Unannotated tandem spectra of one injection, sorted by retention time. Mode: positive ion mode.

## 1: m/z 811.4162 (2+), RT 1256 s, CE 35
mz,intensity
736.589,100
680.046,51
737.501,22
788.108,17
722.660,16
681.004,14
1164.498,12
1165.481,10
666.506,9
793.304,9

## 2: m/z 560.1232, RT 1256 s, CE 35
mz,intensity
348.127,100
472.205,52
462.871,29
547.565,18
498.845,14
380.104,11
219.240,6
504.025,5
466.772,5
456.729,4

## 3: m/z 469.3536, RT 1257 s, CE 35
mz,intensity
380.129,100
451.045,80
425.114,60
453.318,51
454.950,47
348.182,40
408.909,38
320.049,33
352.922,33
459.888,31

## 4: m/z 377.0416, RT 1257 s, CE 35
mz,intensity
308.969,100
307.953,29

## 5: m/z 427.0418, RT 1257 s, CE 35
mz,intensity
410.884,100
412.069,34
278.099,20
395.024,10
409.042,9
351.239,6
381.018,6
364.859,6
417.359,6
333.348,4

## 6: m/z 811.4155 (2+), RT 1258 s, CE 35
mz,intensity
736.601,100
680.074,48
737.488,21
1164.465,15
722.645,14
681.032,11
1165.552,10
788.583,10
787.839,10
793.263,8

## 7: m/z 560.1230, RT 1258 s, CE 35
mz,intensity
348.098,100
472.149,40
462.684,16
547.313,10
498.975,7
380.093,7
219.083,7
463.391,6
504.144,6
509.992,4

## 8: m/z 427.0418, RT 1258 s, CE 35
mz,intensity
411.070,100
278.148,22
411.971,20
409.135,13
380.971,12
410.017,10
395.029,8
310.150,6
364.879,5
382.854,5

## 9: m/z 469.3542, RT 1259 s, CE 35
mz,intensity
380.201,100
454.855,82
452.775,75
353.032,69
438.972,52
453.908,46
320.202,46
409.006,45
451.004,42
321.103,37

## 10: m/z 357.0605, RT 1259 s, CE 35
mz,intensity
339.082,100
340.961,14
325.101,11
342.875,2

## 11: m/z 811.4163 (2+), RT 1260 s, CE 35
mz,intensity
736.587,100
679.927,31
788.116,18
680.608,17
1164.531,16
737.537,13
722.706,12
666.071,11
1165.526,10
793.189,8

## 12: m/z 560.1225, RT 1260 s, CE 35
mz,intensity
348.142,100
472.104,33
462.820,18
380.161,8
547.481,8
498.859,7
503.835,6
219.089,6
179.033,3
509.668,3

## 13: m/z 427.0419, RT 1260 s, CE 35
mz,intensity
411.069,100
412.172,31
278.120,18
380.952,14
383.217,8
279.152,7
201.236,6
366.297,6
351.014,6
418.745,6

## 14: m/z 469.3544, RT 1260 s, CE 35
mz,intensity
380.057,100
348.308,22
408.836,20
340.840,20
251.095,17
451.092,16
425.207,15
219.171,15
455.039,12
438.908,11

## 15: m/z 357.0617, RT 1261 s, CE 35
mz,intensity
339.085,100
340.980,16
325.087,11
342.934,1

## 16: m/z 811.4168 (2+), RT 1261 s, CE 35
mz,intensity
736.594,100
680.104,50
1164.521,19
788.086,18
737.484,18
666.045,14
722.728,12
681.019,11
1165.501,11
1221.633,7

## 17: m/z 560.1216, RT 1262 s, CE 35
mz,intensity
348.093,100
472.174,25
462.825,18
380.083,11
219.201,6
498.885,6
547.784,4
504.098,4
547.076,4
544.773,3

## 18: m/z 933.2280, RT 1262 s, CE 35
mz,intensity
770.866,100
463.029,95
881.838,52
838.118,35
693.341,35
884.418,27
798.195,26
287.220,23
759.045,21
915.087,20

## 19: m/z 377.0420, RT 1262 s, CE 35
mz,intensity
309.073,100
308.061,40
360.959,2
345.111,1

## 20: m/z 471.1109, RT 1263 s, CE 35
mz,intensity
381.083,100
349.139,43
380.075,36
341.995,21
348.162,15
252.102,15
340.943,14
251.058,13
219.131,12
220.147,11

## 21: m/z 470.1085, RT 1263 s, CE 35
mz,intensity
380.077,100
348.136,42
340.987,24
251.030,22
219.102,15
217.136,4
211.026,2
451.998,2
179.003,1
395.062,1

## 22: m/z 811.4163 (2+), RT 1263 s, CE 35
mz,intensity
736.603,100
679.806,27
680.521,25
788.133,19
1164.561,16
722.646,13
737.530,13
666.046,12
1165.563,10
793.621,8

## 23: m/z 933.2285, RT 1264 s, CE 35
mz,intensity
463.090,100
770.379,33
287.137,31
901.830,19
756.902,15
917.572,14
665.091,10
468.866,9
523.796,8
884.703,8

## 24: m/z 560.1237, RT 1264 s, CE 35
mz,intensity
348.148,100
472.247,73
462.887,42
547.516,17
499.004,16
503.990,12
380.124,9
219.181,7
466.541,5
544.990,5

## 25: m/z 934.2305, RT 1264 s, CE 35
mz,intensity
694.108,100
762.771,70
815.905,64
850.106,61
457.264,55
892.669,41
771.039,34
463.506,29
851.170,26
633.300,25

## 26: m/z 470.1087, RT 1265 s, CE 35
mz,intensity
380.102,100
348.126,53
340.870,22
251.114,21
219.192,16
217.134,3
395.013,2
211.076,2
452.023,1
176.040,1

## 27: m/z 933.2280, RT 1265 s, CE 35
mz,intensity
463.044,100
770.852,48
287.158,43
774.949,27
793.176,22
914.467,20
690.803,18
782.304,15
833.052,14
865.764,13

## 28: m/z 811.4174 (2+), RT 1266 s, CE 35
mz,intensity
737.023,100
736.317,93
680.567,49
679.791,46
1164.518,28
788.114,26
722.662,22
666.043,21
1165.531,14
793.111,12

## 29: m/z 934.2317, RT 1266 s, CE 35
mz,intensity
463.227,100
854.319,98
785.328,81
837.677,76
901.143,67
639.878,47
464.075,47
730.134,46
724.615,34
812.499,33

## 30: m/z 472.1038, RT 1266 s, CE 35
mz,intensity
382.148,100
348.128,77
380.121,58
350.221,39
381.092,35
342.963,34
219.033,24
253.082,19
251.015,16
349.150,15

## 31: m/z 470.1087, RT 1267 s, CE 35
mz,intensity
348.098,100
380.016,95
340.820,25
251.033,19
219.036,19
217.070,3
202.072,2
179.052,2
330.144,2
452.092,2

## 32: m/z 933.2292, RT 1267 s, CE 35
mz,intensity
463.124,100
770.778,63
917.389,19
518.182,17
865.128,15
287.211,11
883.580,10
849.493,9
567.675,9
494.665,8

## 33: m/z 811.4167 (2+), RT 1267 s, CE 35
mz,intensity
737.174,100
736.300,86
680.105,78
1164.503,25
788.120,24
666.125,21
722.669,20
1165.573,14
1065.521,11
681.069,10

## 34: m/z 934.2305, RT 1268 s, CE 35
mz,intensity
837.535,100
771.396,77
718.279,67
791.988,66
925.669,63
464.210,44
852.437,43
625.120,40
908.597,32
831.750,32

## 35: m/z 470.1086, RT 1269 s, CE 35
mz,intensity
348.115,100
380.095,41
219.168,10
340.903,9
251.125,8
179.143,2
217.250,1
452.231,1

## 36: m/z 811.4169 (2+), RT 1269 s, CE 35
mz,intensity
736.328,100
737.036,78
679.815,46
680.504,43
1164.528,27
788.093,27
666.033,21
722.573,18
1165.560,17
1221.568,12

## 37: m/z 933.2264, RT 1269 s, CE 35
mz,intensity
893.079,100
570.644,84
890.465,77
868.489,51
914.698,50
860.007,49
865.651,47
735.195,39
693.424,37
851.726,32

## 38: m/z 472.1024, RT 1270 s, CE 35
mz,intensity
348.102,100
350.115,68
382.094,51
380.084,30
349.148,29
381.091,25
343.042,21
219.103,17
253.045,9
251.102,8

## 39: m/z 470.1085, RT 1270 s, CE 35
mz,intensity
348.114,100
380.096,22
219.056,7
340.892,5
251.117,4

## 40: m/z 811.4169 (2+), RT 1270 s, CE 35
mz,intensity
736.590,100
680.492,31
679.817,28
737.501,23
1164.534,17
788.592,12
666.049,12
1165.560,10
723.237,10
787.851,10

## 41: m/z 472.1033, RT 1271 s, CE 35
mz,intensity
348.101,100
350.085,63
382.114,28
380.027,21
349.102,14
342.904,12
219.118,11
381.237,10
251.035,6
253.157,5

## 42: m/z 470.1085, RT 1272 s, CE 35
mz,intensity
348.087,100
380.090,22
219.106,9
251.037,6
340.973,5
452.092,1

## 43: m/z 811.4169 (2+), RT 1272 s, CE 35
mz,intensity
736.577,100
680.079,43
737.486,17
1164.560,16
788.609,11
666.060,11
680.975,10
787.838,10
1165.598,9
1065.543,8

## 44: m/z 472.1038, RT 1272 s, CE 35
mz,intensity
348.127,100
350.156,51
382.119,33
349.114,29
380.071,21
381.081,20
219.091,15
342.985,14
253.182,7
341.913,6

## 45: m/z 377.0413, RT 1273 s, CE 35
mz,intensity
308.974,100
308.057,40
361.000,3

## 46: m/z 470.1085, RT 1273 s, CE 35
mz,intensity
348.137,100
380.087,42
340.920,13
219.106,11
251.115,10
217.189,3
179.080,1

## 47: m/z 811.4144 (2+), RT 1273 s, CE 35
mz,intensity
736.572,100
680.100,44
737.455,16
722.677,15
1164.564,12
788.546,12
665.987,12
1165.587,9
787.896,8
680.987,8

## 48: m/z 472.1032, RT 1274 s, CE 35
mz,intensity
348.139,100
350.173,50
382.120,46
380.113,27
342.924,21
219.082,18
349.162,18
381.103,16
251.023,9
253.155,8

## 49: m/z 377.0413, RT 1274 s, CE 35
mz,intensity
309.007,100
308.001,30
361.023,2

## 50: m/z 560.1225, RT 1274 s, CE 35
mz,intensity
348.172,100
472.343,71
463.142,39
471.659,23
498.838,19
547.437,18
462.449,13
503.712,10
542.059,10
544.750,10

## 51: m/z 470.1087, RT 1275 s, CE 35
mz,intensity
348.144,100
380.085,64
340.918,16
219.101,16
251.106,14
217.204,2
179.077,2
330.163,2
395.001,1
202.070,1

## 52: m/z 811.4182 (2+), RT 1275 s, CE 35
mz,intensity
736.582,100
680.512,34
679.781,23
737.510,20
1164.563,19
788.664,15
722.571,14
666.140,14
787.878,12
1165.605,11

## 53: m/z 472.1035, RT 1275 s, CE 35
mz,intensity
348.119,100
350.114,51
382.142,49
380.027,27
381.114,21
342.915,20
219.055,18
349.241,18
253.051,12
251.032,11

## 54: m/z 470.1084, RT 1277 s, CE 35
mz,intensity
348.068,100
380.076,55
340.866,18
251.126,15
219.182,15
217.031,3
179.118,2
395.021,2
330.193,2
202.018,2

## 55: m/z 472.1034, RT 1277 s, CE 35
mz,intensity
348.080,100
382.044,50
350.165,44
380.054,28
342.965,20
349.275,18
219.006,18
381.077,17
253.136,11
251.022,9

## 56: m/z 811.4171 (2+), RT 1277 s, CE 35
mz,intensity
736.595,100
680.098,50
737.483,20
788.203,17
1164.546,17
681.026,11
665.833,9
1165.541,9
723.063,8
793.281,8

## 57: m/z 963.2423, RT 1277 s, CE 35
mz,intensity
801.166,100
463.197,82
800.128,74
658.543,64
855.771,49
303.082,42
660.940,40
677.235,40
710.904,29
470.106,27

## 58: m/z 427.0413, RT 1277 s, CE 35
mz,intensity
410.952,100
412.074,45
278.090,30
409.255,20
395.048,14
396.142,11
383.140,10
366.021,9
261.918,9
419.041,8

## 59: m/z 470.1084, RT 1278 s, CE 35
mz,intensity
348.116,100
380.053,34
219.029,11
340.860,10
251.099,10
217.150,1
179.069,1

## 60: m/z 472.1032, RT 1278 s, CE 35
mz,intensity
348.163,100
350.124,59
382.130,35
380.073,22
349.159,22
342.901,17
219.074,15
381.075,15
251.060,8
253.116,8

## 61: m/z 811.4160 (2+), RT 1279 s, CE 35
mz,intensity
736.582,100
680.048,49
737.496,21
788.091,20
1164.549,15
722.581,11
681.091,9
801.721,8
1165.595,8
666.583,8

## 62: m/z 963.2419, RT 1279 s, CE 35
mz,intensity
463.179,100
287.249,47
932.865,36
931.521,31
425.141,27
414.370,22
800.514,22
930.770,21
943.713,21
453.138,19

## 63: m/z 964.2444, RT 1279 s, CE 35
mz,intensity
800.698,100
805.883,53
844.026,50
842.541,43
801.402,42
723.296,41
902.420,41
900.263,31
570.594,30
754.822,29

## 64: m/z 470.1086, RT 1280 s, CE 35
mz,intensity
348.099,100
380.045,18
219.189,7
340.929,6
251.034,6
217.064,1
179.062,1

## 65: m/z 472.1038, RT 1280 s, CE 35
mz,intensity
348.109,100
350.100,61
349.241,21
382.063,21
380.059,13
219.061,11
342.937,11
381.149,8
221.035,5
253.050,5

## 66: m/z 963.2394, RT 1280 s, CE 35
mz,intensity
933.701,100
945.338,85
800.480,64
870.616,60
463.061,60
581.691,42
879.239,31
351.929,28
815.157,18
469.899,17

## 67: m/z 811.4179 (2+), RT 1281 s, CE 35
mz,intensity
737.004,100
736.328,99
680.075,85
788.138,32
1164.463,30
722.754,22
666.070,21
680.999,19
1165.537,18
793.562,15

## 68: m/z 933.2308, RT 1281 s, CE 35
mz,intensity
463.243,100
770.774,67
917.341,27
287.127,24
774.592,17
851.527,16
820.716,13
850.409,13
911.324,12
907.947,12

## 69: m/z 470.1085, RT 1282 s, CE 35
mz,intensity
348.090,100
380.064,10
219.052,6
340.982,4
251.103,3

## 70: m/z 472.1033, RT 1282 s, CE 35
mz,intensity
348.107,100
350.131,61
349.148,40
382.054,15
380.079,12
381.065,11
219.101,10
342.914,6
341.957,5
221.112,4

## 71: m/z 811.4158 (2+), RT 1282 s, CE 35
mz,intensity
737.035,100
736.328,85
679.863,48
680.553,43
788.149,33
1164.523,24
666.076,22
1165.625,17
722.442,15
793.183,13

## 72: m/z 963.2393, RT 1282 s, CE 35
mz,intensity
463.003,100
946.923,58
647.973,53
942.069,48
800.404,29
820.291,25
872.056,24
909.621,19
584.378,17
952.901,16

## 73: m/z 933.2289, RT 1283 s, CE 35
mz,intensity
463.199,100
770.961,64
878.417,62
287.166,46
770.283,23
888.148,17
879.052,16
766.992,11
899.433,11
865.962,11

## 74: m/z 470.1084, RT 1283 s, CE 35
mz,intensity
348.149,100
380.127,9
219.149,6
251.022,2
340.898,2
179.000,1

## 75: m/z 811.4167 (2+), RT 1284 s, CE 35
mz,intensity
736.575,100
679.805,27
680.484,25
737.499,19
788.076,18
1164.578,16
666.003,13
722.626,12
1165.601,10
793.149,8

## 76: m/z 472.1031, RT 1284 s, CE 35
mz,intensity
348.158,100
350.068,64
349.093,13
382.142,12
219.064,10
380.063,8
342.905,5
381.073,3
221.087,3
253.138,2

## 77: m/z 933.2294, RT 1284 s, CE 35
mz,intensity
463.196,100
287.150,30
865.592,22
914.420,16
308.977,13
853.959,10
771.397,9
770.345,9
756.654,9
718.745,9

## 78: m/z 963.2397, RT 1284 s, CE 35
mz,intensity
731.547,100
939.636,79
909.410,65
944.711,48
799.876,43
927.004,42
897.203,39
945.557,38
812.963,32
553.028,32

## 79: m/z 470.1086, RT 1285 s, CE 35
mz,intensity
348.081,100
380.015,10
219.128,5
340.957,3
251.035,2
179.043,1

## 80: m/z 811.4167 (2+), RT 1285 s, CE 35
mz,intensity
736.596,100
680.486,32
679.777,25
737.468,21
722.716,17
1164.536,16
1165.541,13
788.611,12
787.855,12
665.832,11

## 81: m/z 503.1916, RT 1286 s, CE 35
mz,intensity
323.104,100
311.155,46
341.018,20
161.092,11
291.178,10
485.038,9
175.156,8
187.186,5
217.138,4
179.121,4

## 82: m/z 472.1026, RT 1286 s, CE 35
mz,intensity
348.147,100
350.093,61
382.184,13
349.151,13
219.138,9
380.097,7
342.930,6
381.303,5
221.101,3
253.165,3

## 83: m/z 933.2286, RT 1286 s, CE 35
mz,intensity
770.782,100
463.067,54
896.738,36
877.967,36
914.462,35
873.589,33
797.151,29
639.810,27
693.354,27
526.363,27

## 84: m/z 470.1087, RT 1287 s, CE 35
mz,intensity
348.126,100
380.095,10
219.105,6
340.898,4
251.053,2
179.156,1

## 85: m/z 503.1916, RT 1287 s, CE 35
mz,intensity
323.137,100
311.213,41
341.266,16
291.198,12
161.065,9
175.080,9
485.019,6
179.138,4
279.249,4
217.198,3

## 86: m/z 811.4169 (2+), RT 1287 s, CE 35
mz,intensity
736.567,100
680.599,30
679.821,25
788.102,18
1164.540,18
737.471,17
722.596,14
666.044,11
1165.621,10
1065.460,8

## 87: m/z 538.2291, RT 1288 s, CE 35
mz,intensity
502.951,100
341.166,39
311.217,35
502.349,30
323.128,30
358.962,23
329.255,5
279.242,4
193.141,3
520.072,3

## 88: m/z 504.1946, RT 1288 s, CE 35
mz,intensity
324.165,100
323.147,36
312.250,34
342.127,21
292.243,18
486.039,17
489.193,14
161.155,12
341.112,11
311.147,10

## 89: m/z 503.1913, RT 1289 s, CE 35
mz,intensity
323.106,100
311.117,46
341.147,19
291.183,13
161.124,12
485.151,10
175.187,8
217.064,5
178.972,3
279.113,3

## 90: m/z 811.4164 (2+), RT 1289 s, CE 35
mz,intensity
736.578,100
680.080,51
737.519,18
1164.514,17
787.873,10
680.970,10
666.509,10
1165.537,9
788.522,8
801.810,7

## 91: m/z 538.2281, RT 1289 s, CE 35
mz,intensity
502.847,100
341.021,33
311.160,29
323.094,25
358.969,19
329.129,4
340.408,3
279.188,3
193.163,2
358.085,2

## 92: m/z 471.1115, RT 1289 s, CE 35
mz,intensity
349.139,100
348.174,35
381.056,35
380.089,13
341.952,9
219.033,8
220.058,5
340.868,5
251.022,5
252.029,5

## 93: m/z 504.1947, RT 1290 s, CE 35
mz,intensity
324.139,100
323.175,46
312.277,34
311.260,21
342.214,17
486.019,11
292.149,8
162.122,8
341.085,7
176.104,6

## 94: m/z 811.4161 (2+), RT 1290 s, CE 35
mz,intensity
736.363,100
737.048,95
680.543,47
679.802,43
788.151,30
1164.582,25
666.055,21
722.585,19
1165.512,17
1065.502,14

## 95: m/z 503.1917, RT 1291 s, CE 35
mz,intensity
323.129,100
311.216,43
341.049,18
291.231,11
161.037,10
485.051,10
175.155,8
217.096,4
187.145,3
179.149,3

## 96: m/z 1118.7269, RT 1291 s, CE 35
mz,intensity
973.896,100
1032.650,78
516.857,77
939.432,72
706.057,59
1033.385,40
876.009,14
700.027,12

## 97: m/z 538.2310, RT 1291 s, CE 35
mz,intensity
502.856,100
341.024,37
311.187,28
323.122,24
358.979,17
502.068,7
519.944,6
329.119,5
193.236,3
161.091,2

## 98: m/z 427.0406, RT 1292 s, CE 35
mz,intensity
411.021,100
412.056,25
278.179,20
410.416,18
380.275,12
409.099,10
395.129,10
383.136,9
365.972,7
396.004,7

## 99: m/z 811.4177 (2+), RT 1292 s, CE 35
mz,intensity
736.562,100
680.094,53
737.472,22
1164.541,15
722.629,15
788.122,14
681.062,13
1165.562,11
1221.550,8
793.565,8

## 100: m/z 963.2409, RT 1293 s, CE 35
mz,intensity
463.196,100
465.106,41
490.462,35
945.383,25
888.890,23
543.726,22
800.681,21
938.320,15
837.326,15
935.864,15

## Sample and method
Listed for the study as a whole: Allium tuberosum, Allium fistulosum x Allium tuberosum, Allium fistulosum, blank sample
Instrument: LTQ-FT (Thermo Fisher Scientific)
Sample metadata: organism: Allium fistulosum; cultivar: Nissatonegi; tissue: leaf
Project: Comaparaive metabolite analysis of three Allium species
